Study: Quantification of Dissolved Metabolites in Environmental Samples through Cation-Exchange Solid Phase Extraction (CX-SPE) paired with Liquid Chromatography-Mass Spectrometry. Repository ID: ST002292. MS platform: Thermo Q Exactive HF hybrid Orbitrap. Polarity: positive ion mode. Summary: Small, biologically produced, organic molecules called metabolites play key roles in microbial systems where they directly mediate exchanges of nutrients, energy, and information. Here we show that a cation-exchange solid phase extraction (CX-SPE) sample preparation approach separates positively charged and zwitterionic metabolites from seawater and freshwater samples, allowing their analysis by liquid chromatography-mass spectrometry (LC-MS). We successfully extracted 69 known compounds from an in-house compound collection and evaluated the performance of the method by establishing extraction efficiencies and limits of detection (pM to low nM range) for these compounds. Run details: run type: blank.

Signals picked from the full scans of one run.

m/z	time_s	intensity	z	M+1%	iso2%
452.322	146	2.2e4	-	-	-
403.234	146	2.1e4	-	-	-
540.535	146	1.9e4	-	-	-
393.291	146	1.7e4	-	-	-
115.095	146	1.7e4	-	-	-
425.178	147	5.3e4	-	-	-
178.058	147	3.4e4	-	-	-
505.120	147	2.8e4	-	-	-
371.229	147	2.0e4	-	-	-
110.080	147	1.9e4	-	-	-
154.050	147	1.7e4	-	-	-
206.081	147	1.6e4	-	-	-
127.073	148	1.1e5	-	-	-
244.264	148	1.7e4	-	-	-
245.095	149	2.4e4	-	-	-
85.040	149	2.3e4	-	-	-
220.169	149	1.9e4	-	-	-
215.088	149	1.6e4	-	-	-
61.061	150	2.6e4	-	-	-
345.181	150	2.4e4	-	-	-
138.969	150	2.4e4	-	-	-
94.053	150	2.0e4	-	-	-
134.118	150	1.6e4	-	-	-
308.197	150	1.6e4	-	-	-
212.033	151	1.2e5	-	-	-
105.045	151	1.1e5	-	-	-
312.041	151	1.9e4	-	-	-
82.049	151	1.5e4	-	-	-
475.143	152	2.8e4	-	-	-
150.091	152	2.5e4	-	-	-
194.129	152	2.1e4	-	-	-
536.165	152	2.0e4	-	-	-
410.374	152	2.0e4	-	-	-
493.327	152	1.8e4	-	-	-
319.055	152	1.7e4	-	-	-
551.211	152	1.6e4	-	-	-
503.124	153	7.0e4	-	-	-
474.144	154	3.2e4	-	-	-
155.087	154	2.8e4	-	-	-
212.901	154	2.5e4	-	-	-
82.945	154	1.9e4	-	-	-
447.160	155	5.7e4	-	-	-
96.058	155	2.9e4	-	-	-
406.203	155	2.4e4	-	-	-
358.162	155	2.3e4	-	-	-
101.108	155	2.0e4	-	-	-
170.027	155	1.8e4	-	-	-
289.176	155	1.6e4	-	-	-
227.299	156	2.5e4	-	-	-
234.185	156	1.8e4	-	-	-
212.164	156	1.8e4	-	-	-
89.071	157	1.1e5	-	-	-
182.118	157	2.2e4	-	-	-
358.234	157	1.8e4	-	-	-
477.226	157	1.7e4	-	-	-
180.160	157	3.4e4	-	-	-
110.080	157	2.4e4	-	-	-
210.185	157	2.0e4	-	-	-
397.398	157	2.0e4	-	-	-
344.228	157	1.8e4	-	-	-
163.123	157	1.5e4	-	-	-
67.030	158	1.7e4	-	-	-
119.086	158	1.7e4	-	-	-
101.079	158	1.6e4	-	-	-
717.126	159	1.9e4	-	-	-
127.050	159	1.8e4	-	-	-
467.147	160	3.6e4	-	-	-
146.060	160	2.7e4	-	-	-
383.134	160	2.6e4	-	-	-
399.347	160	2.3e4	-	-	-
168.102	160	1.9e4	-	-	-
151.092	160	1.8e4	-	-	-
155.082	160	1.7e4	-	-	-
140.143	160	1.6e4	-	-	-
151.032	161	1.8e4	-	-	-
416.215	161	1.8e4	-	-	-
153.066	161	1.7e4	-	-	-
164.136	161	1.7e4	-	-	-
179.126	161	1.6e4	-	-	-
86.097	161	1.6e4	-	-	-
421.049	161	1.5e4	-	-	-
217.107	162	1.8e4	-	-	-
245.150	162	1.4e4	-	-	-
141.102	163	1.9e4	-	-	-
439.211	163	1.8e4	-	-	-
695.145	163	1.6e4	-	-	-
355.102	164	2.7e4	-	-	-
506.040	164	2.2e4	-	-	-
319.055	164	2.1e4	-	-	-
175.098	164	2.1e4	-	-	-
370.186	164	1.6e4	-	-	-
371.092	165	3.1e4	-	-	-
149.060	165	2.0e4	-	-	-
371.327	165	1.9e4	-	-	-
256.264	165	1.8e4	-	-	-
216.124	166	1.9e4	-	-	-
261.160	166	1.9e4	-	-	-
289.249	166	1.8e4	-	-	-
111.081	166	1.6e4	-	-	-
256.059	167	6.3e4	-	-	-
209.102	167	1.9e4	-	-	-
245.095	167	1.9e4	-	-	-
244.264	167	1.8e4	-	-	-
406.057	167	1.8e4	-	-	-
167.082	167	1.6e4	-	-	-
227.183	167	1.6e4	-	-	-
209.154	168	3.4e4	-	-	-
185.129	168	2.0e4	-	-	-
82.053	168	2.0e4	-	-	-
227.295	169	2.4e4	-	-	-
316.175	169	1.7e4	-	-	-
344.228	169	1.7e4	-	-	-
663.453	170	1.7e4	-	-	-
466.991	171	7.1e4	-	-	-
445.030	171	2.6e4	-	-	-
398.265	171	1.9e4	-	-	-
444.052	171	1.9e4	-	-	-
464.993	172	8.7e4	-	-	-
412.993	172	8.6e4	-	-	-
519.947	172	8.4e4	-	-	-
357.967	172	6.8e4	-	-	-
680.995	172	6.5e4	-	-	-
400.992	172	4.3e4	-	-	-
359.966	172	4.1e4	-	-	-
145.979	172	2.6e4	-	-	-
206.046	172	2.6e4	-	-	-
473.911	172	2.4e4	-	-	-
305.942	172	2.3e4	-	-	-
312.910	172	2.2e4	-	-	-
245.079	172	2.1e4	-	-	-
234.185	172	2.0e4	-	-	-
442.869	173	1.0e5	-	-	-
444.867	173	9.5e4	-	-	-
181.033	173	9.5e4	-	-	-
517.949	173	9.4e4	-	-	-
103.956	173	9.2e4	-	-	-
343.870	173	8.5e4	-	-	-
277.952	173	6.8e4	-	-	-
151.012	173	6.8e4	-	-	-
443.032	173	6.7e4	-	-	-
279.951	173	6.3e4	-	-	-
237.946	173	6.1e4	-	-	-
504.919	173	5.8e4	-	-	-
152.948	173	5.6e4	-	-	-
191.018	173	5.6e4	-	-	-
418.019	173	5.2e4	-	-	-
315.043	173	5.0e4	-	-	-
239.945	173	4.7e4	-	-	-
544.959	173	4.5e4	-	-	-
546.958	173	4.4e4	-	-	-
221.897	173	3.9e4	-	-	-
258.087	173	3.6e4	-	-	-
456.884	173	3.5e4	-	-	-
154.947	173	3.0e4	-	-	-
459.895	173	2.9e4	-	-	-
358.899	173	2.5e4	-	-	-
367.952	173	2.1e4	-	-	-
486.906	173	2.0e4	-	-	-
403.025	173	2.0e4	-	-	-
326.844	173	1.1e5	-	-	-
416.020	173	1.0e5	-	-	-
189.020	173	1.0e5	-	-	-
398.994	173	1.0e5	-	-	-
219.899	173	4.9e4	-	-	-
192.888	173	4.5e4	-	-	-
121.966	173	3.7e4	-	-	-
271.964	173	3.4e4	-	-	-
194.886	173	3.4e4	-	-	-
436.342	173	2.7e4	-	-	-
591.852	173	2.6e4	-	-	-
288.916	173	2.5e4	-	-	-
540.535	173	2.3e4	-	-	-
91.042	173	2.2e4	-	-	-
67.030	173	2.2e4	-	-	-
458.883	173	2.1e4	-	-	-
209.129	173	1.7e4	-	-	-
105.954	174	4.3e4	-	-	-
195.088	174	2.7e4	-	-	-
488.905	174	2.4e4	-	-	-
358.234	174	2.0e4	-	-	-
121.076	174	1.9e4	-	-	-
131.082	174	1.9e4	-	-	-
403.234	174	1.8e4	-	-	-
384.978	175	7.5e4	-	-	-
96.056	175	6.9e4	-	-	-
288.290	175	4.8e4	-	-	-
106.065	175	3.4e4	-	-	-
386.977	175	3.2e4	-	-	-
339.921	175	3.2e4	-	-	-
144.927	175	2.8e4	-	-	-
512.504	175	2.6e4	-	-	-
366.211	175	2.3e4	-	-	-
102.055	175	2.1e4	-	-	-
135.067	175	2.1e4	-	-	-
150.091	175	2.0e4	-	-	-
666.001	175	1.8e4	-	-	-
506.206	175	1.8e4	-	-	-
153.066	175	1.7e4	-	-	-
96.045	176	1.1e5	-	-	-
112.062	176	5.8e4	-	-	-
620.943	176	3.7e4	-	-	-
229.199	176	2.8e4	-	-	-
144.081	176	2.6e4	-	-	-
136.971	176	2.5e4	-	-	-
371.229	176	1.9e4	-	-	-
180.113	176	1.8e4	-	-	-
136.076	177	3.0e4	-	-	-
108.056	177	1.8e4	-	-	-
232.062	178	3.5e4	-	-	-
445.667	178	2.3e4	-	-	-
220.169	178	2.0e4	-	-	-
141.113	179	2.0e4	-	-	-
164.136	181	1.7e4	-	-	-
151.032	182	2.0e4	-	-	-
73.085	182	1.5e4	-	-	-
105.045	183	1.0e5	-	-	-
82.053	183	2.4e4	-	-	-
345.181	183	2.2e4	-	-	-
173.071	183	1.9e4	-	-	-
89.080	183	1.8e4	-	-	-
158.118	183	1.8e4	-	-	-
258.243	183	1.7e4	-	-	-
167.154	183	1.5e4	-	-	-
139.098	184	3.1e4	-	-	-
61.068	184	2.0e4	-	-	-
61.062	184	1.9e4	-	-	-
168.102	184	1.4e4	-	-	-
302.138	185	1.9e4	-	-	-
663.454	185	1.7e4	-	-	-
126.078	186	4.0e4	-	-	-
227.183	186	2.6e4	-	-	-
207.124	186	2.5e4	-	-	-
96.058	186	2.2e4	-	-	-
316.175	186	2.1e4	-	-	-
319.055	186	2.1e4	-	-	-
101.079	186	2.0e4	-	-	-
354.336	186	2.0e4	-	-	-
382.201	186	1.8e4	-	-	-
289.249	186	1.8e4	-	-	-
216.066	187	2.8e4	-	-	-
452.322	187	1.7e4	-	-	-
175.039	187	8.8e4	-	-	-
304.176	187	2.2e4	-	-	-
82.945	187	2.1e4	-	-	-
261.160	187	2.0e4	-	-	-
708.512	187	2.0e4	-	-	-
209.129	187	1.9e4	-	-	-
82.066	187	1.8e4	-	-	-
381.238	187	1.5e4	-	-	-
312.276	188	4.7e4	-	-	-
339.264	188	2.8e4	-	-	-
105.074	188	2.1e4	-	-	-
185.129	188	1.7e4	-	-	-
251.985	188	1.4e4	-	-	-
131.075	189	6.0e4	-	-	-
226.053	189	2.9e4	-	-	-
680.480	189	2.8e4	-	-	-
109.102	189	2.5e4	-	-	-
91.042	189	2.1e4	-	-	-
164.093	189	1.5e4	-	-	-
148.097	190	3.8e4	-	-	-
202.108	190	2.0e4	-	-	-
84.058	190	1.7e4	-	-	-
177.113	190	1.6e4	-	-	-
247.166	191	2.1e4	-	-	-
141.102	191	1.9e4	-	-	-
115.095	191	1.8e4	-	-	-
504.124	191	1.7e4	-	-	-
410.374	191	1.7e4	-	-	-
179.126	191	1.4e4	-	-	-
174.112	192	2.7e4	-	-	-
179.064	192	2.5e4	-	-	-
108.081	192	2.0e4	-	-	-
164.118	192	1.8e4	-	-	-
234.185	192	1.6e4	-	-	-
127.062	192	1.6e4	-	-	-
80.948	193	5.8e4	-	-	-
227.291	193	2.5e4	-	-	-
141.066	193	2.2e4	-	-	-
94.053	193	2.2e4	-	-	-
355.102	193	2.2e4	-	-	-
258.243	193	1.9e4	-	-	-
245.095	193	1.9e4	-	-	-
158.118	194	2.2e4	-	-	-
108.045	194	1.5e4	-	-	-
211.294	195	2.3e4	-	-	-
368.601	195	1.9e4	-	-	-
695.145	195	1.9e4	-	-	-
708.513	195	1.9e4	-	-	-
108.056	195	1.8e4	-	-	-
88.022	195	1.8e4	-	-	-
61.061	196	1.7e4	-	-	-
220.169	197	1.9e4	-	-	-
345.181	197	1.9e4	-	-	-
316.176	197	1.8e4	-	-	-
152.107	197	1.6e4	-	-	-
121.040	198	1.1e5	-	-	-
100.087	198	2.3e4	-	-	-
143.118	198	2.2e4	-	-	-
506.206	198	2.0e4	-	-	-
550.709	198	2.0e4	-	-	-
124.112	198	1.8e4	-	-	-
218.211	198	1.7e4	-	-	-
439.211	198	1.6e4	-	-	-
227.287	199	2.4e4	-	-	-
172.097	199	1.9e4	-	-	-
182.081	199	1.9e4	-	-	-
304.176	200	2.1e4	-	-	-
94.053	200	2.1e4	-	-	-
89.080	200	1.6e4	-	-	-
484.058	201	2.9e4	-	-	-
314.179	201	2.0e4	-	-	-
493.327	201	2.0e4	-	-	-
410.183	201	2.0e4	-	-	-
144.081	201	1.8e4	-	-	-
354.336	201	1.6e4	-	-	-
130.061	201	1.5e4	-	-	-
124.076	202	6.2e4	-	-	-
474.144	202	2.8e4	-	-	-
212.901	202	2.3e4	-	-	-
255.207	202	2.2e4	-	-	-
132.056	202	2.0e4	-	-	-
188.128	202	1.7e4	-	-	-
397.398	202	1.6e4	-	-	-
230.118	202	1.6e4	-	-	-
139.050	203	1.0e5	-	-	-
131.082	203	2.0e4	-	-	-
167.154	203	1.8e4	-	-	-
371.229	203	1.8e4	-	-	-
67.030	203	1.7e4	-	-	-
717.127	203	1.6e4	-	-	-
82.053	203	1.5e4	-	-	-
152.118	203	2.0e4	-	-	-
392.191	203	1.6e4	-	-	-
214.180	203	1.5e4	-	-	-
204.124	203	1.5e4	-	-	-
105.045	204	1.1e5	-	-	-
540.535	204	2.8e4	-	-	-
155.081	204	2.2e4	-	-	-
244.264	204	2.2e4	-	-	-
536.165	204	1.9e4	-	-	-
382.201	204	1.8e4	-	-	-
180.113	204	1.6e4	-	-	-
198.112	205	2.0e4	-	-	-
289.176	205	2.0e4	-	-	-
215.103	205	1.9e4	-	-	-
111.081	205	1.8e4	-	-	-
141.113	206	2.0e4	-	-	-
506.040	207	2.4e4	-	-	-
663.453	207	2.2e4	-	-	-
319.055	207	2.0e4	-	-	-
136.971	207	1.8e4	-	-	-
217.089	207	1.7e4	-	-	-
180.109	207	1.6e4	-	-	-
416.373	207	1.5e4	-	-	-
150.112	208	1.1e5	-	-	-
255.112	208	3.6e4	-	-	-
139.098	208	2.7e4	-	-	-
88.022	208	2.3e4	-	-	-
288.144	208	2.2e4	-	-	-
245.095	208	1.7e4	-	-	-
185.129	208	1.6e4	-	-	-
79.042	211	2.7e4	-	-	-
164.093	212	1.9e4	-	-	-
135.044	212	1.6e4	-	-	-
213.094	213	1.2e5	-	-	-
104.037	213	7.6e4	-	-	-
252.138	213	2.6e4	-	-	-
234.185	213	2.2e4	-	-	-
82.066	213	1.7e4	-	-	-
162.055	213	1.6e4	-	-	-
102.067	214	2.6e4	-	-	-
474.144	214	2.6e4	-	-	-
154.086	214	2.5e4	-	-	-
227.283	214	2.4e4	-	-	-
403.234	214	2.4e4	-	-	-
106.065	214	2.3e4	-	-	-
170.078	214	2.2e4	-	-	-
452.321	214	2.2e4	-	-	-
134.097	214	2.1e4	-	-	-
161.096	214	2.1e4	-	-	-
294.134	214	2.0e4	-	-	-
140.071	214	2.0e4	-	-	-
550.709	214	1.8e4	-	-	-
370.186	214	1.7e4	-	-	-
112.062	215	5.9e4	-	-	-
96.056	215	5.1e4	-	-	-
84.081	215	2.9e4	-	-	-
154.097	215	2.9e4	-	-	-
175.098	215	2.3e4	-	-	-
144.081	215	2.3e4	-	-	-
113.060	215	2.2e4	-	-	-
340.123	215	2.1e4	-	-	-
177.113	215	2.0e4	-	-	-
218.211	215	1.8e4	-	-	-
194.129	215	1.7e4	-	-	-
366.211	216	2.6e4	-	-	-
126.077	217	3.9e4	-	-	-
207.124	217	2.5e4	-	-	-
467.147	217	2.5e4	-	-	-
